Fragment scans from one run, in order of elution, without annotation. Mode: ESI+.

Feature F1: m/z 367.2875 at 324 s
SMALL [below 5%] | 82.0213, 83.0543, 153.0439, 163.0663, 304.2708, 348.2155
MEDIUM [5-30%] | 80.0183, 96.0379, 97.0479, 108.0399, 109.0497, 124.0378, 126.0494, 135.0326, 138.0541, 149.0499, 159.0698, 303.2646, 313.2537, 331.2663, 332.2693, 347.2114, 349.2746
LARGE [above 30% of base peak] | 123.0296, 125.0450, 137.0474, 365.2212, 367.2871

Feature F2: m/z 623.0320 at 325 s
SMALL [below 5%] | 289.9301, 351.9521, 353.9464, 478.9870
MEDIUM [5-30%] | 331.9440, 393.9631, 413.9710, 415.9664, 455.9834, 457.9766, 475.9900, 477.9858, 541.0043, 558.0145
LARGE [above 30% of base peak] | 540.0037, 623.0324

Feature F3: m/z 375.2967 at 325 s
SMALL [below 5%] | 194.0901, 224.1345, 237.1459
MEDIUM [5-30%] | 69.0375, 83.0554, 157.0790, 181.0815, 183.0965, 193.0816, 195.0978, 196.1028, 197.1127, 207.0985, 208.1069, 209.1139, 210.1201, 211.1304, 221.1151, 222.1236, 223.1311, 234.1236, 236.1381, 252.1676
LARGE [above 30% of base peak] | 235.1320, 249.1482, 250.1568, 251.1634, 375.2962

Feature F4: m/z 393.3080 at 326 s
MEDIUM [5-30%] | 69.0374, 83.0557, 169.0811, 175.0918, 183.0975, 193.0829, 196.1044, 197.1148, 207.0986, 208.1070, 210.1206, 211.1309, 221.1156, 222.1217, 234.1244, 236.1370, 252.1680, 267.1624, 376.2996
LARGE [above 30% of base peak] | 157.0792, 195.0988, 209.1149, 223.1312, 235.1322, 249.1491, 250.1565, 251.1641, 375.2964

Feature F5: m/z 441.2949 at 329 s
MEDIUM [5-30%] | 69.0377, 93.0404, 107.0583, 133.0772, 145.0774, 161.0745, 173.0761, 175.0907, 177.0707, 189.0713, 189.1082, 203.0885, 217.1060, 225.1486, 227.1628, 229.1055, 243.1595, 253.1437, 257.0999, 272.1589, 298.2155, 299.1540, 318.1670, 371.2122, 425.2970, 441.2942
LARGE [above 30% of base peak] | 271.1559, 317.1642

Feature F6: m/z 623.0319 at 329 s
SMALL [below 5%] | 289.9296, 290.9150, 352.9349
MEDIUM [5-30%] | 331.9438, 351.9494, 393.9641, 413.9707, 415.9651, 455.9825, 457.9763, 475.9901, 541.0053, 558.0158
LARGE [above 30% of base peak] | 477.9836, 540.0037, 623.0305

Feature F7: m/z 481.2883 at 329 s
SMALL [below 5%] | 93.0402, 95.0567, 107.0585, 123.0924, 124.0521, 127.0076, 135.0950, 137.1063, 184.0543, 185.0813, 241.0934, 244.1294, 290.1928, 325.1989, 372.2165, 381.3184, 397.2632, 416.2266, 434.3016, 438.3256, 451.2707, 461.1973, 463.2815, 465.2875, 479.1982
MEDIUM [5-30%] | 371.2116
LARGE [above 30% of base peak] | 479.2741, 481.2893

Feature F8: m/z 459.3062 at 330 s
MEDIUM [5-30%] | 83.0552, 121.0752, 145.0771, 159.0970, 161.0747, 171.0954, 173.0749, 175.0912, 183.0973, 189.0728, 189.1068, 203.0909, 215.1268, 217.1039, 225.1455, 243.1556, 253.1441, 272.1580, 318.1688, 327.2229, 371.2169, 381.3056, 391.2879, 409.3044, 425.3039, 426.3040
LARGE [above 30% of base peak] | 271.1570, 317.1631

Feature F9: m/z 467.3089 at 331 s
SMALL [below 5%] | 173.0772, 325.2032, 337.2061, 349.2249, 391.2901, 431.2848, 449.2970, 450.3015, 464.2785, 464.3064
MEDIUM [5-30%] | 465.2928
LARGE [above 30% of base peak] | 467.3085

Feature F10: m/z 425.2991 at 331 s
LARGE [above 30% of base peak] | 131.0604, 133.0772, 143.0611, 145.0782, 147.0936, 157.0789, 161.1136, 171.0965, 173.0762, 173.1118, 183.0948, 197.1131, 199.1303, 209.1140, 211.1304, 223.1298, 235.1299, 239.1281, 249.1491, 253.1466, 267.1602, 363.2951, 379.2900, 381.3046, 391.2913, 407.2851, 409.3033, 425.2965

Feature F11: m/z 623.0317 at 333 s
SMALL [below 5%] | 289.9304, 291.9286, 353.9492, 416.9569
MEDIUM [5-30%] | 331.9452, 351.9524, 393.9647, 413.9705, 415.9668, 455.9823, 457.9760, 475.9898, 477.9852, 541.0065, 558.0151
LARGE [above 30% of base peak] | 540.0056, 623.0319

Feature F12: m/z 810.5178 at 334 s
SMALL [below 5%] | 95.0570, 151.0890, 179.1229, 278.2053, 282.1607, 295.2187, 326.2591, 364.2381, 491.4097, 576.4246, 675.4086
MEDIUM [5-30%] | 184.0527, 239.2220, 277.2023, 313.2641, 351.2438, 467.3698, 468.3702, 509.4108, 571.4695, 590.4854, 591.4870, 608.4952, 674.4022
LARGE [above 30% of base peak] | 507.4019, 508.4040, 589.4828, 607.4932

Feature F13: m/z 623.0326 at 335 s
MEDIUM [5-30%] | 289.9303, 331.9433, 351.9502, 393.9632, 413.9701, 415.9665, 455.9826, 475.9894, 477.9852, 541.0075, 558.0173
LARGE [above 30% of base peak] | 540.0029, 623.0312

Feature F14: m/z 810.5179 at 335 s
SMALL [below 5%] | 95.0576, 229.1280, 278.2045, 364.2371, 393.2365, 469.3749, 509.4065, 652.3812
MEDIUM [5-30%] | 109.0743, 155.0836, 184.0542, 239.2209, 277.2037, 313.2632, 326.2592, 351.2430, 508.4045, 571.4722, 590.4867, 591.4923, 608.4971, 609.5027, 674.4033
LARGE [above 30% of base peak] | 467.3686, 468.3715, 507.4011, 589.4830, 607.4943

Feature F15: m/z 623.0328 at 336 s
SMALL [below 5%] | 351.9529, 353.9473, 457.9786
MEDIUM [5-30%] | 331.9433, 393.9651, 413.9714, 415.9644, 455.9818, 475.9900, 477.9851, 541.0067, 558.0164
LARGE [above 30% of base peak] | 540.0046, 623.0327

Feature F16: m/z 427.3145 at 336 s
LARGE [above 30% of base peak] | 69.0374, 105.0422, 111.0897, 133.0761, 145.0777, 147.0937, 157.0780, 159.0963, 161.0756, 171.0961, 173.0766, 175.0904, 183.0969, 191.0878, 197.1145, 201.1086, 215.1266, 227.1284, 237.1511, 243.1224, 261.1357, 265.1480, 267.1600, 285.1729, 391.2898, 399.3203, 409.3030, 427.3146

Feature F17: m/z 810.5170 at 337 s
SMALL [below 5%] | 109.0736, 155.0852, 239.2211, 242.1239, 275.1890, 293.1976, 351.2438, 481.2854, 587.4669, 609.4996, 652.3833
MEDIUM [5-30%] | 184.0546, 277.2033, 313.2611, 468.3717, 469.3732, 507.4043, 589.4803, 590.4861, 605.4788, 607.4914, 608.4933
LARGE [above 30% of base peak] | 467.3687

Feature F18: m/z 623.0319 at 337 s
SMALL [below 5%] | 351.9490, 353.9461, 457.9742
MEDIUM [5-30%] | 331.9427, 393.9636, 413.9716, 415.9665, 455.9827, 475.9900, 477.9855, 541.0056, 558.0167
LARGE [above 30% of base peak] | 540.0043, 623.0320

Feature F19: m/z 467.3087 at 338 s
SMALL [below 5%] | 107.0591, 126.0676, 137.0209, 161.1088, 184.0499, 366.2474, 406.2957, 446.3291, 447.3218, 448.2813, 449.2816
MEDIUM [5-30%] | 464.3168
LARGE [above 30% of base peak] | 465.2921, 467.3078

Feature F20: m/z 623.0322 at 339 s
SMALL [below 5%] | 351.9543
MEDIUM [5-30%] | 289.9313, 331.9443, 393.9638, 413.9709, 415.9650, 455.9828, 475.9891, 541.0042, 558.0148
LARGE [above 30% of base peak] | 477.9839, 540.0037, 623.0322

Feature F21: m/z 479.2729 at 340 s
SMALL [below 5%] | 184.0515, 354.2046, 373.2202, 476.2493
MEDIUM [5-30%] | 229.0670, 325.2028, 326.2089, 353.2001, 372.2144, 477.2564
LARGE [above 30% of base peak] | 371.2120, 479.2729

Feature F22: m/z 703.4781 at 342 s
SMALL [below 5%] | 184.0551, 207.9791, 317.2012, 335.2103, 336.2096, 351.2061, 353.2212, 373.2239, 391.2392, 409.2466, 410.2485, 589.3754, 603.3942, 700.4403, 701.3671
LARGE [above 30% of base peak] | 701.4609, 703.4769

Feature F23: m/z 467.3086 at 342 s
SMALL [below 5%] | 157.0783, 183.0958, 184.0564, 392.2925, 451.3068
MEDIUM [5-30%] | 391.2916
LARGE [above 30% of base peak] | 465.2932, 467.3095

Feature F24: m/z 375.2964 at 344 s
SMALL [below 5%] | 107.0579, 185.1113
MEDIUM [5-30%] | 69.0386, 95.0584, 133.0767, 159.0955, 182.0870, 183.1005, 195.0988, 196.1033, 197.1136, 207.0984, 208.1067, 209.1135, 210.1209, 211.1320, 221.1119, 223.1305, 234.1237, 236.1371, 237.1485, 252.1719
LARGE [above 30% of base peak] | 157.0793, 235.1325, 249.1488, 250.1567, 251.1625, 375.2964

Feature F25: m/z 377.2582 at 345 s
MEDIUM [5-30%] | 81.0398, 95.0576, 97.0358, 124.0382, 130.9780, 139.0630, 151.0924, 153.0523, 155.0647, 157.0811, 158.0866, 159.0938, 160.0993, 168.1218, 195.0976, 210.1214, 211.1316, 221.1168, 231.0954, 235.1305, 236.1346, 249.1448, 250.1591, 252.1702, 319.1840, 335.1824, 375.2954
LARGE [above 30% of base peak] | 377.2568

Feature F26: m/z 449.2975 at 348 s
SMALL [below 5%] | 95.0552, 109.0343, 109.0745, 149.1082, 151.1247, 167.0424, 172.0153, 173.1109, 175.0931, 186.0816, 327.2455, 350.2841, 382.3040
MEDIUM [5-30%] | 86.0655, 184.0531, 429.3417, 447.2807
LARGE [above 30% of base peak] | 449.2981

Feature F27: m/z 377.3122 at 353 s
SMALL [below 5%] | 81.0389, 83.0565, 95.0568, 121.0752, 135.0925, 155.0632, 173.1124, 183.0954, 185.1123, 211.1306, 237.1474, 252.1702, 253.1800
MEDIUM [5-30%] | 93.0410, 107.0577, 142.0541, 149.1097, 158.0827, 160.0986, 171.0953, 197.1137, 251.1657
LARGE [above 30% of base peak] | 157.0790, 159.0950, 377.3118

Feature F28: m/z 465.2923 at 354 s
MEDIUM [5-30%] | 95.0553, 96.0599, 151.0643, 177.1315, 184.0553, 195.1090, 213.1401, 225.0330, 234.1147, 267.1598, 336.1677, 376.3009, 449.3580, 463.3043
LARGE [above 30% of base peak] | 465.2961

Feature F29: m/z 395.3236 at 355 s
MEDIUM [5-30%] | 83.0552, 95.0572, 131.0624, 133.0774, 143.0619, 145.0771, 175.0898, 185.1114, 199.1311, 213.1457, 225.1486, 253.1794
LARGE [above 30% of base peak] | 69.0378, 157.0796, 159.0954, 169.0799, 183.0966, 195.0983, 197.1129, 209.1159, 211.1300, 223.1319, 235.1328, 236.1371, 249.1492, 250.1566, 251.1659, 375.2958

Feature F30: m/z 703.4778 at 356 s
SMALL [below 5%] | 123.0914, 178.1143, 184.0538, 227.1009, 275.1893, 293.2048, 351.2026, 389.2243, 391.2377, 392.2404, 416.2804, 449.3008, 450.3101, 563.3545, 577.3741, 589.3801, 590.3662, 602.4822, 602.5303, 603.3849, 603.5464, 685.4763, 700.4419
MEDIUM [5-30%] | 335.2091, 701.4599
LARGE [above 30% of base peak] | 703.4774

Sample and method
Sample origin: Ramaria araiospora var. araiospora
Mass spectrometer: impact HD
Study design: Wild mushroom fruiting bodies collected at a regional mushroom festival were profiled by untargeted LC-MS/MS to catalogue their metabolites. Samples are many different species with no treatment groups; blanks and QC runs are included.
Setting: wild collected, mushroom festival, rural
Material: mushroom fruiting body tissue
Extract: methanol
Data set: Mount Pisgah Mushrooms 2019 Samples
Repository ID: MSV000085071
